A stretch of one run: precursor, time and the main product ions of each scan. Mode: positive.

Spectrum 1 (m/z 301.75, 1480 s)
81.0685[39], 93.0674[38], 95.0826[41], 105.0664[40], 105.0692[42], 107.0819[37], 107.0848[43], 119.0822[67], 129.0665[37], 131.0823[100], 133.0976[44], 135.0776[37], 135.1151[35], 143.0852[44], 145.0973[65], 145.1007[78], 147.1150[44], 157.0989[51], 157.1025[41], 159.1149[52], 169.0987[47], 171.1110[44], 171.1147[36], 173.1297[35], 183.1154[40], 197.1299[48], 199.1139[37], 199.1456[36], 207.1107[44], 225.1243[50], 239.1393[38], 285.1465[81], 285.1512[72], 285.1560[48], 297.1811[50], 299.1981[58]

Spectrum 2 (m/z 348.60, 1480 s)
95.0840[46], 105.0678[46], 107.0834[59], 109.0639[36], 109.1005[43], 119.0852[73], 121.0975[47], 121.1006[52], 123.1158[36], 131.0807[83], 131.0855[100], 133.1008[44], 135.0776[41], 143.0818[42], 143.0852[37], 145.1007[57], 147.1133[37], 149.0952[48], 157.0989[53], 159.0795[41], 159.1149[51], 161.0938[46], 169.1006[40], 171.1147[42], 171.1184[39], 173.1297[35], 173.1334[36], 175.1100[41], 183.1154[43], 187.1458[44], 209.1299[38], 211.1447[39], 329.2111[37], 331.1856[37], 336.9900[48], 339.1945[36]

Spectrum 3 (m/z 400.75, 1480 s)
93.0674[44], 105.0664[47], 105.0692[44], 107.0805[49], 107.0834[71], 109.1005[68], 119.0852[81], 121.1006[100], 121.1037[46], 131.0855[44], 133.0976[76], 133.1008[64], 143.0852[44], 145.0990[58], 147.1167[54], 157.1007[54], 159.1131[63], 159.1166[57], 161.0938[51], 171.1129[49], 171.1165[76], 173.1297[46], 173.1315[46], 183.1116[51], 185.1309[44], 187.1074[46], 201.1257[46], 375.1938[57], 377.1924[45], 379.2237[47], 381.1974[49], 381.2029[52], 383.2230[47], 385.2291[47], 399.2194[56], 399.2474[44]

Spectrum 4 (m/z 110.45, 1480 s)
51.0215[12], 53.0376[6], 55.0522[9], 55.0542[10], 55.9327[67], 56.9410[13], 57.0321[5], 57.9337[100], 58.0641[75], 59.0730[24], 59.9295[34], 62.9277[40], 64.9245[9], 65.0366[14], 65.0400[5], 67.0525[9], 67.9314[6], 67.9337[7], 71.9284[55], 72.9368[67], 77.0370[25], 79.0511[12], 80.0478[7], 80.9383[5], 81.0672[7], 81.9354[53], 83.9350[5], 83.9375[6], 89.9384[13], 91.0522[21], 91.0549[15], 98.9598[7], 103.9511[5], 103.9540[6], 105.0634[6], 105.0677[11]

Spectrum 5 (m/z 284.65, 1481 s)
55.0532[43], 81.0685[40], 91.0509[50], 91.0536[36], 95.0826[70], 105.0677[100], 105.0721[41], 107.0819[50], 107.0848[55], 109.1005[43], 119.0836[90], 121.0975[44], 121.1006[50], 131.0822[91], 131.0887[42], 133.1007[79], 142.0776[36], 143.0818[48], 145.0972[57], 145.1006[63], 157.0971[45], 157.1006[53], 159.1130[61], 159.1183[45], 169.0968[68], 171.1146[44], 173.1314[53], 183.1077[39], 183.1134[46], 183.1172[39], 195.1146[48], 197.1337[38], 215.1042[51], 215.1104[46], 235.1677[46], 277.1758[42]

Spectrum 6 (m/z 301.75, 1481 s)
91.0536[44], 95.0826[46], 105.0677[65], 105.0706[48], 107.0819[41], 107.0848[53], 119.0806[60], 119.0836[75], 121.0975[50], 121.1006[41], 131.0822[100], 133.1007[63], 143.0834[73], 145.0939[43], 145.0989[76], 155.0818[59], 157.0971[64], 159.1130[39], 159.1165[41], 169.0968[72], 169.1005[41], 171.1128[53], 183.1134[39], 185.1288[40], 195.1126[51], 195.1165[40], 209.1318[42], 211.1486[44], 225.1242[53], 285.1416[56], 285.1487[61], 285.1558[48], 297.1809[52], 299.1688[39], 299.1931[40], 299.1979[46]

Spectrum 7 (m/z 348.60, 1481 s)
81.0659[40], 95.0812[35], 95.0839[44], 105.0677[54], 105.0706[38], 107.0819[53], 107.0862[39], 109.0623[34], 109.1005[55], 119.0836[55], 121.0990[49], 131.0822[100], 133.0975[40], 135.0775[47], 143.0818[42], 143.0851[39], 145.0989[61], 147.1149[46], 149.0951[42], 157.0971[58], 159.1148[64], 159.1183[42], 161.0937[48], 169.0968[38], 171.1128[37], 171.1183[39], 173.0963[35], 183.1134[41], 185.1308[44], 187.1073[36], 331.1829[40], 336.9872[66], 339.1917[53], 341.2089[34], 343.1514[36], 343.1618[35]

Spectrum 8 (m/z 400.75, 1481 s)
81.0685[62], 105.0677[57], 105.0706[49], 107.0848[85], 109.1005[84], 119.0836[70], 121.0959[64], 121.0990[100], 131.0871[59], 133.0959[63], 133.0991[92], 135.0775[55], 135.1151[64], 145.0972[63], 145.1006[67], 147.1149[54], 157.0988[65], 159.1148[57], 161.0937[60], 161.1293[55], 171.1146[65], 173.1296[55], 175.1118[51], 183.1134[55], 199.1435[53], 215.1392[49], 375.2180[55], 379.2290[64], 383.1788[50], 383.2118[53], 383.2228[59], 385.2344[53], 385.2399[59], 387.2126[56], 397.2385[58], 399.2164[56]

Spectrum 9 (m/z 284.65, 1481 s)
55.0542[42], 69.0665[39], 81.0697[63], 91.0522[42], 91.0549[43], 93.0660[40], 95.0853[42], 105.0677[80], 107.0833[75], 109.0990[46], 119.0821[82], 119.0852[75], 121.0975[47], 131.0838[100], 133.0975[63], 133.1007[63], 143.0818[55], 145.0989[75], 147.1132[42], 149.0934[43], 155.0835[45], 157.1006[57], 159.1165[81], 161.0919[56], 169.1005[48], 171.1128[60], 171.1164[57], 173.1296[44], 183.1115[53], 183.1172[68], 185.1308[61], 209.1318[46], 215.1062[65], 235.1612[43], 235.1677[60], 277.1804[43]

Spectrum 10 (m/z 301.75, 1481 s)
81.0685[56], 95.0826[45], 105.0677[74], 105.0706[46], 107.0833[69], 109.0990[48], 119.0836[81], 121.1006[67], 123.0799[50], 131.0822[100], 133.0991[50], 133.1024[49], 143.0834[65], 145.0972[81], 155.0853[45], 157.0971[73], 157.1024[42], 159.1130[50], 161.0937[64], 169.0968[66], 171.1128[52], 171.1164[67], 181.0957[47], 183.1115[70], 185.1308[49], 195.1126[44], 209.1318[44], 223.1107[42], 225.1242[43], 283.1703[46], 285.1440[54], 285.1487[54], 297.1494[42], 297.1809[47], 299.1931[63], 299.1979[55]

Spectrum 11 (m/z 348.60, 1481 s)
81.0697[48], 95.0839[51], 105.0663[70], 107.0833[56], 109.1005[53], 119.0806[63], 119.0836[80], 119.0867[57], 121.0990[79], 123.0768[48], 123.0815[44], 131.0838[100], 133.0991[62], 135.0775[48], 143.0834[67], 145.1006[64], 147.1149[42], 149.0951[46], 157.0971[64], 157.1006[87], 159.0776[44], 159.1148[80], 169.1023[44], 171.1128[48], 173.1277[53], 175.1080[43], 185.1288[53], 195.1165[52], 197.1298[47], 215.1392[41], 251.1398[54], 333.2094[41], 336.9846[70], 336.9898[91], 339.1891[51], 339.2021[41]

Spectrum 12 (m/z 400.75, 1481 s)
95.0839[62], 105.0677[72], 105.0706[68], 107.0804[82], 107.0833[88], 109.0990[75], 109.1019[66], 119.0821[78], 119.0852[75], 121.0975[67], 121.1006[72], 123.0784[66], 133.0991[100], 133.1024[75], 145.0972[96], 147.1132[88], 147.1166[64], 157.0971[73], 157.1006[74], 159.1130[76], 159.1183[64], 161.0937[81], 171.1146[86], 173.0963[62], 183.1134[71], 187.1092[65], 197.1318[77], 211.1507[62], 375.2072[64], 377.2086[62], 381.2082[72], 381.2383[70], 383.2173[64], 383.2228[61], 385.2289[63], 397.1993[82]

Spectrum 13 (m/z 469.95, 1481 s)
133.0991[61], 433.2650[62], 435.2397[60], 435.2514[67], 437.2189[68], 439.1938[68], 439.2439[91], 441.2115[69], 441.2204[70], 441.2381[61], 441.2440[62], 443.2131[64], 443.2279[84], 443.2456[68], 443.2575[65], 443.2782[60], 445.2015[61], 445.2193[65], 445.2252[64], 445.2667[66], 449.2332[63], 449.2570[72], 451.2530[78], 451.2798[75], 453.1696[71], 453.2234[65], 453.2563[75], 455.2221[65], 455.2640[69], 455.2820[63], 457.2222[60], 457.2372[60], 457.2522[75], 459.2477[63], 463.2518[71], 465.2513[100]

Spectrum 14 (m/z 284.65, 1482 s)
57.0692[52], 69.0677[43], 81.0685[49], 93.0673[57], 95.0853[49], 105.0692[96], 107.0819[48], 107.0848[50], 109.0990[48], 109.1019[54], 119.0836[82], 119.0867[57], 121.1006[61], 129.0648[41], 131.0822[73], 131.0854[100], 133.0991[63], 143.0834[71], 145.0955[60], 147.1149[55], 157.0953[55], 157.0988[70], 159.0776[43], 159.1112[60], 159.1148[88], 161.0936[43], 169.1004[45], 171.1146[52], 173.1295[45], 183.1153[62], 183.1191[43], 195.1146[42], 197.1317[42], 211.1466[42], 215.1001[43], 215.1062[50]

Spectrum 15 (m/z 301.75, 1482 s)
95.0839[83], 105.0663[67], 107.0833[68], 109.0990[58], 119.0836[64], 121.0975[50], 121.1006[54], 131.0790[43], 131.0838[66], 133.0991[54], 143.0801[49], 143.0834[46], 145.0955[67], 145.1006[100], 155.0818[39], 157.0971[72], 159.1130[59], 169.0950[41], 171.1127[63], 171.1183[44], 173.1314[50], 181.0976[72], 181.1014[49], 183.1153[58], 185.0964[42], 185.1288[51], 195.1126[54], 195.1165[46], 197.1298[53], 211.1160[41], 211.1466[65], 213.1239[39], 285.1463[45], 297.1470[45], 297.1857[39], 299.1954[41]

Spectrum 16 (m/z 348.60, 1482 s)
69.0677[56], 81.0672[86], 95.0839[72], 105.0648[56], 107.0804[61], 107.0833[86], 109.0990[81], 119.0836[100], 121.1006[86], 123.0768[55], 131.0822[100], 131.0854[86], 133.0975[81], 135.0775[64], 143.0834[76], 145.0972[68], 145.1023[92], 147.1132[64], 157.0971[60], 157.1006[66], 159.1130[79], 159.1201[56], 161.0936[62], 171.1146[74], 173.0945[62], 183.1172[58], 185.1288[63], 187.1111[60], 331.1905[58], 333.1735[55], 333.2017[61], 335.2010[55], 336.9872[89], 337.1805[55], 339.1917[64], 341.2088[62]

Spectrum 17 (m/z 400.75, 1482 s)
81.0685[55], 95.0853[59], 105.0677[55], 107.0819[70], 109.0975[53], 109.1019[62], 119.0836[81], 121.0990[72], 123.0799[52], 131.0871[51], 133.0991[95], 133.1023[59], 135.0775[65], 145.0972[64], 145.1006[95], 147.1132[77], 147.1166[59], 157.0988[75], 159.1148[100], 161.0919[64], 165.0899[51], 169.0986[52], 173.0926[55], 173.1314[56], 213.1259[52], 373.1839[54], 373.2002[59], 375.2289[50], 377.1976[65], 379.2153[53], 383.1788[76], 383.2200[50], 385.2151[61], 395.2208[54], 395.2292[60], 399.2079[56]

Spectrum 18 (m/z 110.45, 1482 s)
51.0215[14], 53.0376[7], 55.0532[14], 55.9338[68], 56.9410[9], 57.9337[100], 58.0641[56], 59.0719[20], 59.9295[28], 60.9840[4], 62.9277[35], 64.9257[9], 65.0377[15], 67.0525[12], 67.0571[4], 67.9337[9], 70.0642[6], 71.9284[57], 72.9356[69], 77.0370[27], 79.0524[13], 79.9411[5], 80.0478[8], 80.0503[6], 81.0685[7], 81.9367[43], 83.9362[4], 83.9388[4], 89.9384[18], 91.0522[24], 95.0826[4], 98.9584[8], 103.0499[5], 103.9554[4], 105.0663[11], 105.0692[10]

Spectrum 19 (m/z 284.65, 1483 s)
55.0532[47], 69.0700[52], 81.0672[64], 93.0673[56], 95.0839[60], 105.0692[93], 107.0833[100], 109.1004[59], 119.0806[63], 119.0836[90], 129.0664[53], 131.0806[73], 131.0838[92], 133.0991[67], 143.0801[49], 143.0851[71], 145.0972[54], 145.1006[61], 147.1149[62], 157.0988[86], 159.1165[58], 161.0936[49], 169.0986[68], 171.1146[66], 171.1183[58], 173.0963[60], 183.1115[65], 185.0945[64], 195.1165[61], 197.1278[48], 209.1318[49], 211.1078[53], 215.1083[63], 223.1128[48], 225.1242[49], 225.1621[60]

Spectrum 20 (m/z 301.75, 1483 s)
69.0689[59], 81.0672[53], 81.0697[67], 95.0839[74], 105.0677[100], 107.0833[81], 109.1004[56], 119.0836[69], 119.0867[67], 121.0959[54], 121.1006[64], 129.0680[62], 131.0822[82], 133.0975[72], 133.1007[65], 135.0775[59], 143.0834[56], 145.0989[77], 145.1023[77], 157.0971[96], 159.0776[53], 159.1130[93], 167.0837[59], 169.1004[76], 171.1127[70], 181.0976[55], 181.1033[54], 183.1115[64], 183.1153[65], 185.0945[56], 195.1126[58], 209.1318[58], 237.1266[56], 297.1857[81], 299.1687[54], 299.1979[74]

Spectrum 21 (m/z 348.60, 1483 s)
81.0685[80], 95.0826[55], 105.0677[83], 105.0706[58], 107.0819[78], 107.0862[99], 109.0638[49], 109.0990[62], 119.0852[100], 121.0990[92], 131.0838[73], 133.0991[81], 133.1023[78], 143.0801[53], 143.0834[53], 145.0955[60], 145.0989[72], 145.1023[52], 147.1132[54], 157.0988[78], 157.1024[70], 159.1148[62], 159.1183[64], 161.0954[55], 169.1004[49], 171.1146[68], 183.1134[63], 209.1318[70], 241.1189[48], 333.1940[52], 333.2043[64], 336.9897[57], 339.1942[50], 341.1647[53], 341.2114[52], 343.1956[49]

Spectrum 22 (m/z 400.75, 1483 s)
95.0839[72], 107.0833[68], 109.0990[65], 109.1019[76], 119.0821[93], 119.0852[100], 121.0990[83], 133.0975[89], 133.1023[62], 135.0791[60], 145.0989[94], 145.1023[82], 147.1149[73], 147.1183[71], 149.0916[63], 157.0988[88], 159.1148[78], 159.1183[87], 161.0954[66], 161.1293[65], 171.1164[73], 173.1295[60], 173.1351[66], 189.1272[61], 357.2031[69], 373.1975[68], 375.2234[64], 381.2082[67], 385.2316[60], 387.2292[60], 395.2263[64], 397.2048[74], 397.2328[67], 397.2384[81], 399.2163[75], 399.2360[59]

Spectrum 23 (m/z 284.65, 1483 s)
69.0665[45], 81.0685[70], 95.0826[62], 105.0677[83], 107.0848[64], 109.0990[62], 119.0821[100], 119.0852[93], 121.1006[45], 123.0784[49], 131.0822[75], 131.0854[84], 133.0991[69], 143.0817[49], 143.0851[60], 145.0989[69], 147.0757[52], 147.0808[43], 147.1132[56], 149.0933[45], 157.0988[66], 159.1130[59], 159.1165[61], 159.1201[49], 161.0954[53], 165.0484[58], 169.0968[48], 169.1004[46], 171.1146[62], 173.1314[46], 175.1099[48], 181.0995[53], 183.1153[55], 197.1317[68], 209.1318[49], 215.1042[58]

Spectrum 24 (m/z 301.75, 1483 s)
81.0685[63], 81.0710[60], 91.0549[56], 93.0673[63], 95.0839[69], 105.0677[81], 107.0819[93], 107.0848[100], 109.0990[67], 119.0836[74], 121.0975[71], 131.0822[91], 131.0870[65], 133.0959[66], 133.0991[74], 133.1040[61], 135.0791[66], 143.0868[64], 145.1006[97], 145.1040[62], 147.1149[63], 157.0953[57], 157.0988[97], 159.1130[94], 159.1201[59], 169.0968[73], 169.1004[79], 171.1127[94], 185.1307[73], 195.1126[73], 197.1278[60], 197.1317[75], 209.1338[56], 211.1466[55], 297.1808[76], 297.1857[78]

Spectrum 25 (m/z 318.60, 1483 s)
81.0697[54], 93.0687[41], 105.0663[52], 105.0706[53], 107.0819[41], 109.0990[50], 119.0836[71], 121.0990[53], 131.0790[48], 131.0822[48], 133.1007[59], 135.0791[39], 145.0955[52], 145.0989[62], 153.0170[57], 157.0971[53], 157.1006[55], 159.1130[47], 171.1091[39], 171.1127[42], 171.1164[46], 173.0926[40], 173.1277[52], 183.1134[44], 185.1288[50], 199.0741[75], 209.1277[51], 211.1405[41], 227.0620[56], 227.0683[100], 255.0617[43], 300.0630[44], 313.1823[43], 315.1880[46], 315.1929[66], 315.1979[53]

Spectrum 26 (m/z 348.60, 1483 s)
81.0672[56], 95.0826[47], 95.0853[46], 105.0677[70], 107.0804[54], 107.0862[59], 109.0623[47], 109.0990[63], 109.1019[52], 119.0806[79], 119.0836[100], 121.0990[69], 131.0854[69], 133.1007[96], 143.0851[46], 145.0972[85], 145.1006[73], 147.0808[47], 147.1132[58], 147.1166[53], 149.0951[46], 157.0988[64], 157.1023[47], 159.0793[49], 159.1165[79], 169.0968[47], 171.1146[60], 173.1314[59], 197.1337[52], 327.0746[47], 331.1854[48], 333.1863[47], 333.2017[75], 333.2068[73], 339.1917[76], 341.2166[63]

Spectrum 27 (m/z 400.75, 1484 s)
95.0853[69], 105.0677[69], 107.0833[92], 109.0653[52], 109.1004[63], 119.0836[72], 121.0990[95], 121.1021[67], 133.0991[100], 135.0808[60], 135.1134[65], 145.0972[67], 145.1006[69], 147.1166[62], 149.0933[56], 157.0971[56], 157.1006[62], 159.1112[76], 161.0936[51], 171.1146[51], 173.0926[60], 173.0963[57], 173.1295[54], 211.1425[52], 357.2004[58], 381.2410[51], 383.2117[51], 385.1682[60], 385.1930[51], 385.2426[50], 389.2152[64], 393.2305[56], 397.1880[53], 397.2048[52], 397.2412[50], 399.2107[63]

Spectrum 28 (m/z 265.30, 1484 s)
81.0672[30], 91.0509[38], 91.0536[38], 93.0687[31], 95.0839[35], 105.0663[51], 107.0833[48], 119.0836[95], 121.0990[36], 129.0680[51], 131.0822[64], 133.0991[47], 142.0743[31], 143.0834[61], 145.0972[65], 147.1132[32], 149.0214[37], 153.0152[70], 153.0673[35], 155.0835[38], 157.0971[59], 157.1023[56], 159.1112[46], 159.1148[41], 161.0954[32], 165.0448[31], 169.0968[44], 169.1004[36], 171.1127[46], 173.1314[34], 183.1134[36], 197.1278[32], 199.0761[100], 255.0640[96], 256.2964[33], 256.3009[33]

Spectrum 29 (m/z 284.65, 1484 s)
69.0689[45], 81.0685[54], 95.0839[55], 95.0867[50], 105.0677[77], 107.0848[75], 109.0990[72], 119.0836[100], 129.0680[47], 131.0838[66], 131.0887[49], 133.0975[74], 133.1007[58], 135.0775[46], 143.0834[75], 145.0972[84], 147.1132[46], 149.0916[50], 155.0800[46], 157.1006[79], 159.1148[58], 159.1183[74], 165.0448[99], 165.0484[77], 169.0950[56], 169.0986[61], 171.1127[93], 173.1295[53], 175.1099[47], 183.1115[70], 183.1153[51], 185.1307[51], 195.1106[47], 195.1145[45], 197.1298[50], 199.1474[47]

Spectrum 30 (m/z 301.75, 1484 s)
81.0685[66], 95.0826[47], 95.0853[47], 105.0692[100], 107.0789[54], 107.0862[75], 109.0975[81], 109.1004[51], 119.0790[47], 119.0836[89], 121.1006[75], 129.0680[58], 131.0838[76], 131.0870[62], 133.0975[68], 135.0791[59], 143.0834[67], 145.1006[83], 147.1149[46], 157.0988[75], 159.1148[60], 161.0936[46], 169.0986[50], 169.1023[49], 171.1146[86], 173.1295[49], 181.0976[61], 183.1153[55], 185.1288[52], 197.0943[47], 197.1278[55], 211.1445[47], 221.1293[47], 297.1857[60], 299.1663[47], 299.2003[63]

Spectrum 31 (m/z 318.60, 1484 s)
57.0682[64], 81.0685[56], 93.0687[64], 105.0677[75], 105.0706[60], 107.0804[82], 109.0990[90], 119.0821[100], 121.0990[78], 121.1021[58], 131.0822[68], 133.0975[90], 133.1007[81], 143.0817[66], 145.0972[96], 147.1115[54], 149.0196[63], 153.0170[85], 153.0204[87], 157.0988[61], 159.1094[60], 159.1130[87], 159.1165[72], 169.0968[56], 169.1004[60], 171.1164[55], 173.1314[54], 199.0701[81], 227.0662[76], 227.0705[94], 227.0747[57], 300.0605[68], 313.1748[63], 313.1823[58], 315.1929[77], 315.1979[61]

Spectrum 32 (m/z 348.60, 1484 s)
81.0685[58], 95.0826[57], 105.0677[82], 107.0819[98], 109.0975[81], 119.0836[100], 121.0990[83], 123.0768[54], 131.0822[94], 133.0991[86], 143.0851[64], 145.0955[62], 145.0989[68], 145.1023[79], 147.1115[83], 147.1149[54], 147.1183[56], 149.0933[59], 157.0988[74], 159.1130[79], 159.1165[69], 161.0954[57], 169.0968[50], 169.1004[75], 171.1109[51], 171.1146[76], 173.0926[59], 173.1277[57], 175.1099[53], 185.1307[54], 187.1476[52], 195.1145[51], 197.1337[53], 328.3504[51], 333.1991[84], 333.2068[53]

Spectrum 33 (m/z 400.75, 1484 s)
81.0672[66], 105.0663[84], 107.0848[100], 109.0623[67], 109.0960[76], 109.0990[89], 119.0836[98], 121.0959[69], 121.0990[82], 123.0784[62], 123.1126[72], 131.0838[65], 133.0942[85], 133.0975[77], 133.1023[64], 135.0775[66], 135.1167[69], 143.0834[63], 145.0989[71], 145.1023[91], 147.1132[67], 157.0971[92], 159.1130[89], 159.1165[81], 161.0936[73], 171.1127[64], 173.0963[60], 173.1314[59], 357.2057[65], 375.2017[61], 375.2071[66], 383.2172[73], 387.1960[67], 387.2236[62], 391.1842[61], 397.2216[64]

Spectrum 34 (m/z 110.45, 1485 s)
51.0225[15], 53.0366[7], 55.0521[13], 55.9327[69], 56.9410[11], 57.0321[4], 57.9336[100], 58.0641[67], 59.0708[16], 59.0729[18], 59.9295[29], 62.9277[43], 64.9256[8], 65.0377[13], 67.0536[12], 67.9325[6], 70.0653[5], 71.9284[59], 72.9356[78], 77.0370[24], 79.0511[11], 80.0478[7], 80.0516[4], 80.9383[4], 81.0672[7], 81.9354[51], 83.9362[4], 89.9344[6], 89.9384[10], 91.0522[25], 95.0853[4], 98.9570[7], 98.9598[9], 103.0513[5], 103.9540[6], 105.0691[12]

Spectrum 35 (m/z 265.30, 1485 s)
81.0685[45], 91.0522[50], 93.0686[38], 105.0663[73], 105.0691[89], 107.0818[53], 107.0847[44], 109.0990[41], 117.0684[35], 119.0821[100], 121.0975[37], 128.0587[36], 129.0680[63], 131.0806[57], 133.0958[39], 133.0991[43], 143.0817[83], 145.0989[61], 153.0152[49], 155.0817[52], 157.1023[72], 159.1165[57], 165.0430[52], 165.0484[50], 169.1004[49], 171.1145[58], 181.0976[39], 183.1095[35], 183.1133[54], 199.0701[44], 199.0741[56], 213.1238[42], 213.1607[45], 255.0594[72], 255.0639[86], 256.2986[48]

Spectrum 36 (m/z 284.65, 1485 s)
81.0685[36], 91.0522[32], 95.0839[38], 105.0677[60], 105.0706[43], 107.0833[48], 107.0877[32], 109.0975[34], 119.0805[53], 119.0851[57], 121.0959[34], 121.1005[45], 131.0838[47], 131.0870[38], 133.0991[53], 143.0817[67], 145.0972[52], 145.1006[43], 147.0757[31], 149.0933[33], 155.0852[33], 157.0953[31], 157.1006[46], 159.1112[52], 159.1147[67], 165.0430[86], 165.0484[100], 169.0949[35], 169.1022[34], 171.1145[42], 173.0944[39], 173.1258[32], 183.1133[40], 185.1288[38], 195.1126[36], 197.1317[37]

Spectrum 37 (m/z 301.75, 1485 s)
81.0685[52], 95.0839[52], 105.0663[66], 105.0691[68], 107.0818[64], 109.1004[56], 119.0836[78], 121.0975[52], 121.1005[58], 131.0822[69], 133.0991[70], 143.0817[68], 143.0868[45], 145.0972[100], 147.1149[48], 157.0988[87], 159.1147[50], 159.1183[46], 161.1310[48], 169.0968[57], 171.1109[56], 171.1145[64], 173.0944[47], 173.1277[53], 179.0798[45], 181.0995[45], 183.1152[54], 195.1165[44], 197.1337[45], 211.1445[48], 211.1465[48], 299.1614[47], 299.1687[44], 299.1881[50], 299.1954[50], 299.2003[50]

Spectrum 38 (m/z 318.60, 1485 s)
81.0672[54], 95.0839[60], 105.0663[83], 105.0691[81], 107.0847[85], 109.0975[67], 119.0821[86], 121.0975[91], 129.0648[50], 131.0806[70], 131.0854[52], 133.1007[99], 133.1039[61], 143.0817[69], 143.0851[53], 145.0989[100], 147.1149[61], 153.0135[55], 157.0970[72], 159.1112[53], 159.1147[76], 159.1183[50], 171.1145[73], 171.1182[56], 173.0963[54], 183.1152[57], 195.1165[57], 197.1278[59], 199.0701[75], 199.0741[51], 209.1338[52], 311.1656[57], 313.1748[57], 313.1772[57], 315.1929[85], 315.1979[59]

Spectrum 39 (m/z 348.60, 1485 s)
81.0685[70], 95.0825[67], 95.0853[54], 105.0677[84], 107.0833[71], 107.0877[45], 109.0990[72], 119.0790[66], 119.0821[99], 121.0990[72], 123.0799[49], 131.0822[58], 131.0854[53], 133.0991[89], 135.0775[67], 137.0935[53], 137.1281[47], 143.0817[49], 145.0989[100], 147.1132[59], 149.0916[46], 157.0988[86], 159.1147[63], 161.0918[57], 169.0986[58], 171.1109[55], 185.1307[51], 197.1297[47], 201.1255[46], 227.1403[50], 328.3555[57], 333.1709[49], 333.2017[78], 333.2068[57], 339.1916[51], 341.2088[52]

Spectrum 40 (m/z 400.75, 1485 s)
81.0672[58], 105.0677[78], 107.0833[82], 109.0975[61], 109.1004[71], 119.0805[61], 119.0836[100], 121.0975[63], 121.1005[66], 133.1007[59], 135.0775[53], 135.0808[48], 135.1134[51], 145.0989[73], 147.1132[70], 147.1166[46], 149.0950[48], 157.0988[50], 159.1112[67], 161.0936[53], 169.0986[48], 171.1145[65], 175.1080[46], 357.2004[49], 373.2001[46], 375.2125[48], 375.2315[62], 379.2262[49], 381.2026[47], 382.1104[46], 382.1159[72], 382.1214[62], 382.1324[53], 387.2042[54], 395.2151[62], 399.2247[45]

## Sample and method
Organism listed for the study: Water
Preparation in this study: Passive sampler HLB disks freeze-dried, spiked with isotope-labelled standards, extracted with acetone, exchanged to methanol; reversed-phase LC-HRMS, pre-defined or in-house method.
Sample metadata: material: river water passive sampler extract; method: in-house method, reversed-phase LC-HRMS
